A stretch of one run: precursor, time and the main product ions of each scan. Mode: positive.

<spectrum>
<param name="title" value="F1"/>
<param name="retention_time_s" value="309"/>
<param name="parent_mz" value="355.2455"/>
<mass>120.045 120.080 178.084 251.117 253.133 269.127 270.128 279.112 283.143 297.122 311.139 312.144 315.139 325.154 329.149 330.148 343.164 355.245</mass>
<RelativeIntensity>101 102 62 120 131 196 77 460 163 217 449 73 56 417 275 65 432 1000</RelativeIntensity>
</spectrum>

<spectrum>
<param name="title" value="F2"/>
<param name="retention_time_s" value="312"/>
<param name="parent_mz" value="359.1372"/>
<mass>91.055 119.048 121.063 134.059 137.059 138.062 164.068 165.080 178.086 279.114 293.129 311.136 325.155 326.155 329.149 343.167 351.130 357.179</mass>
<RelativeIntensity>190 188 66 80 1000 132 72 105 71 101 119 163 273 98 70 151 234 119</RelativeIntensity>
</spectrum>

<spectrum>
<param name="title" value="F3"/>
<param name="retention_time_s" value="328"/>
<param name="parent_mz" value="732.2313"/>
<mass>114.104 137.060 224.091 250.109 313.070 314.075 369.131 385.126 450.115 451.120 522.138 536.156 537.155 538.160 658.190 659.196</mass>
<RelativeIntensity>23 31 63 63 606 110 83 65 70 29 33 1000 301 93 67 41</RelativeIntensity>
</spectrum>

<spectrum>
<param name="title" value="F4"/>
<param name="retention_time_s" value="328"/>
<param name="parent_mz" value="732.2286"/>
<mass>137.060 224.092 250.105 313.070 314.073 367.290 369.131 370.141 385.128 450.118 451.122 522.133 536.155 537.157 538.161 658.185 659.188</mass>
<RelativeIntensity>41 76 42 713 96 31 282 27 138 80 31 32 1000 336 73 52 27</RelativeIntensity>
</spectrum>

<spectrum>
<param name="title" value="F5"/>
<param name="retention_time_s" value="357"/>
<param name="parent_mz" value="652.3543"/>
<mass>101.059 111.043 129.054 169.084 187.096 188.099 227.090 227.127 245.137 246.138 267.118 373.184 374.190 413.178 431.227 453.209 559.273 617.315</mass>
<RelativeIntensity>46 161 119 132 455 43 217 147 729 90 90 345 67 1000 226 597 129 78</RelativeIntensity>
</spectrum>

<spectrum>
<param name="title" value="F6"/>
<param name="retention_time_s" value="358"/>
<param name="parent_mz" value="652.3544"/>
<mass>101.059 111.044 169.086 187.095 188.101 227.089 245.138 246.139 247.145 267.119 373.184 413.178 431.228 432.230 453.209 559.278 599.273</mass>
<RelativeIntensity>74 187 93 477 70 159 628 116 55 71 281 1000 135 55 449 124 80</RelativeIntensity>
</spectrum>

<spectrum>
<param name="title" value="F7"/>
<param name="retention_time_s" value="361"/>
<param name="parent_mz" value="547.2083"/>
<mass>91.054 119.048 137.059 138.061 184.111 242.117 337.118 338.121 339.132 351.134 352.139 353.144 379.127 380.131 381.144 473.171 474.176 475.177</mass>
<RelativeIntensity>26 32 349 27 30 59 1000 229 134 274 53 23 163 48 56 663 233 74</RelativeIntensity>
</spectrum>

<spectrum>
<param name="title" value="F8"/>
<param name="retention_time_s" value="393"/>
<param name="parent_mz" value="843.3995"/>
<mass>187.095 227.090 227.126 245.138 355.130 373.188 395.167 413.179 414.179 453.210 454.210 599.268 600.271 601.276 639.299 640.306 641.307 843.399</mass>
<RelativeIntensity>8 13 6 20 6 6 10 93 25 78 18 108 38 7 54 17 7 1000</RelativeIntensity>
</spectrum>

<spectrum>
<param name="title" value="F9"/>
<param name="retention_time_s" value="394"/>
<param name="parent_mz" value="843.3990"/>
<mass>187.096 227.088 227.128 245.138 267.117 355.135 373.187 395.169 413.177 414.185 453.208 454.215 599.267 600.273 601.274 639.299 640.302 843.398</mass>
<RelativeIntensity>7 11 11 16 10 9 7 12 102 17 87 13 115 39 8 58 20 1000</RelativeIntensity>
</spectrum>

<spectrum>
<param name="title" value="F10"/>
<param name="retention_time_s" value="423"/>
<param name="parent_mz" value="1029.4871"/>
<mass>245.139 373.186 413.176 414.183 431.221 453.203 454.211 599.263 600.272 601.272 639.301 640.298 785.360 786.369 787.355 825.387 826.399 1029.489</mass>
<RelativeIntensity>12 7 21 9 9 12 8 65 17 10 43 14 55 18 7 36 13 1000</RelativeIntensity>
</spectrum>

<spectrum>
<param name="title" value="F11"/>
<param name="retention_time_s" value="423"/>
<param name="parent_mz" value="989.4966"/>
<mass>111.043 169.085 187.097 188.100 227.126 245.138 355.178 373.184 374.190 413.215 431.228 432.230 559.276 599.314 617.319 745.370 931.455 989.499</mass>
<RelativeIntensity>201 417 873 157 824 627 164 766 159 332 466 144 445 140 157 203 260 1000</RelativeIntensity>
</spectrum>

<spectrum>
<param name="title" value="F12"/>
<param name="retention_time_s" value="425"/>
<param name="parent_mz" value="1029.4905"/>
<mass>245.137 246.141 395.171 413.186 431.243 453.214 599.267 600.279 639.302 640.292 785.359 786.372 825.384 826.390 1029.490</mass>
<RelativeIntensity>34 14 11 29 12 40 89 31 70 17 57 21 29 13 1000</RelativeIntensity>
</spectrum>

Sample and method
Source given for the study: food metagenome
Acquired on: maXis
Food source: plant
Method: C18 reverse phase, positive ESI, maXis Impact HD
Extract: ethanol-water (19:1)
Material: tomato cherry tomato sauce
Data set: GFOP - Food - Italy - Italy plate2
